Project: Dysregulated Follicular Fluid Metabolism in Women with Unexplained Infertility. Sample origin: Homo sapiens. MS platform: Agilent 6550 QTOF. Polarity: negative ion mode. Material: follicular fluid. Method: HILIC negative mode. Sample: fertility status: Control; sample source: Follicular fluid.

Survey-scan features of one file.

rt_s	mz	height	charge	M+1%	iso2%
966	128.010	9.3e2	-	-	-
966	297.020	9.2e2	-	-	-
966	311.222	9.1e2	-	-	-
966	170.986	8.9e2	-	-	-
966	114.019	8.7e2	-	-	-
966	168.964	8.7e2	-	-	-
966	272.893	8.0e2	-	-	-
966	190.015	7.9e2	-	-	-
966	346.878	7.6e2	-	-	-
966	142.973	7.5e2	-	-	-
966	259.108	7.4e2	-	-	-
966	188.966	7.2e2	-	-	-
966	258.999	7.2e2	-	-	-
966	113.023	7.1e2	-	-	-
966	259.021	6.4e2	-	-	-
966	278.998	5.7e2	-	-	-
966	142.992	5.6e2	-	-	-
966	316.987	5.5e2	-	-	-
966	238.999	5.2e2	-	-	-
966	147.029	5.1e2	-	-	-
966	104.928	5.1e2	-	-	-
966	395.276	5.1e2	-	-	-
966	295.881	4.2e2	-	-	-
966	161.045	3.5e2	-	-	-
970	142.014	1.1e3	-	-	-
970	173.956	1.1e3	-	-	-
970	465.357	1.1e3	-	-	-
970	350.852	1.0e3	-	-	-
970	358.987	9.9e2	-	-	-
970	391.285	9.7e2	-	-	-
970	352.852	9.5e2	-	-	-
970	291.083	8.7e2	-	-	-
970	463.345	8.7e2	-	-	-
970	448.307	7.3e2	-	-	-
970	267.007	7.1e2	-	-	-
970	300.983	6.8e2	-	-	-
970	332.997	6.6e2	-	-	-
970	517.389	6.5e2	-	-	-
970	182.987	6.0e2	-	-	-
970	335.009	5.8e2	-	-	-
